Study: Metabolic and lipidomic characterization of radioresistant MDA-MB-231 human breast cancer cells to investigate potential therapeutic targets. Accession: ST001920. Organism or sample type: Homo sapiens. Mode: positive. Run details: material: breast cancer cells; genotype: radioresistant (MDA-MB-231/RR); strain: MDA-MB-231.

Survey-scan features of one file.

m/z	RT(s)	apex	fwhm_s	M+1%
818.1	1	3.8e4	4	-
802.5	1	1.0e5	10	-
895.6	1	4.2e4	2	-
1010.6	1	6.3e4	1	-
1009.0	2	4.7e4	6	-
784.7	2	4.0e4	10	-
804.6	2	3.8e4	1	-
1011.1	2	1.4e5	4	-
782.5	2	4.7e4	5	-
760.5	3	1.5e5	5	-
746.3	3	3.9e4	4	-
759.6	3	4.4e4	6	-
734.5	3	4.2e4	5	-
506.6	3	1.5e5	17	37
787.5	3	1.0e5	2	-
732.6	3	6.3e4	3	-
800.2	3	4.7e4	4	-
1012.7	4	8.4e4	1	-
786.4	4	1.0e5	1	-
720.4	4	4.7e4	11	-
563.1	4	3.8e4	5	-
818.7	5	7.4e4	8	-
761.5	5	7.2e4	3	-
803.8	5	6.2e4	4	-
1010.3	5	4.5e4	4	-
818.5	5	3.9e4	2	-
788.4	6	5.8e4	2	-
507.7	6	5.4e4	1	-
746.5	6	3.8e4	6	-
801.0	6	6.7e4	1	-
804.1	6	7.0e4	8	-
802.5	6	8.9e4	8	-
732.5	6	6.2e4	4	-
1013.5	7	6.2e4	1	-
785.7	7	4.1e4	5	-
816.8	7	3.9e4	10	-
1013.3	7	6.4e4	8	-
761.5	7	6.5e4	5	-
1010.5	7	5.0e4	1	-
761.0	7	6.7e4	1	-
563.1	8	3.7e4	8	-
804.3	8	5.3e4	5	-
1010.7	8	7.2e4	2	-
734.6	8	3.8e4	6	-
789.2	8	4.6e4	6	-
1011.3	8	1.4e5	5	-
800.7	9	8.3e4	7	-
507.7	9	5.5e4	1	-
1013.2	9	5.6e4	5	-
788.9	9	4.4e4	1	72
800.1	9	4.2e4	2	-
1009.4	9	4.2e4	4	-
1013.6	9	4.4e4	1	-
782.5	9	4.1e4	5	51
762.3	9	4.1e4	9	-
787.7	9	9.2e4	10	73
818.9	9	4.7e4	4	-
1010.3	9	4.3e4	5	-
1012.8	9	7.5e4	1	-
734.6	9	4.5e4	5	55
746.5	9	3.7e4	1	55
1012.3	9	9.9e4	8	-
801.1	10	7.8e4	11	-
800.5	10	6.1e4	5	-
1013.2	10	6.0e4	5	-
1009.4	10	4.8e4	2	-
785.0	10	3.7e4	16	-
788.5	10	5.9e4	2	-
733.5	10	4.1e4	3	-
1010.4	11	6.1e4	3	-
761.7	11	6.0e4	3	-
787.2	11	1.1e5	9	-
732.5	11	6.3e4	5	-
788.9	11	4.8e4	3	58
782.6	11	3.8e4	2	72
801.1	11	8.5e4	9	-
507.6	12	6.4e4	8	-
1011.2	12	1.3e5	9	-
761.2	12	4.8e4	2	-
761.5	12	7.0e4	7	-
720.5	12	4.6e4	6	36
578.5	12	3.8e4	7	-
732.6	12	6.0e4	5	-
746.5	12	3.7e4	8	-
760.5	12	1.3e5	8	-
1012.2	13	8.7e4	1	-
532.2	13	4.1e4	7	-
804.2	13	6.7e4	7	-
819.0	13	6.3e4	18	-
1009.3	13	4.1e4	3	-
760.6	13	1.0e5	3	-
1010.8	13	8.2e4	1	-
1012.4	14	1.1e5	5	52
800.7	14	7.2e4	2	-
734.5	14	4.0e4	1	-
786.5	14	9.2e4	2	-
758.5	14	4.8e4	14	-
720.3	14	4.8e4	3	-
804.4	14	4.1e4	1	-
1009.1	14	4.2e4	4	-
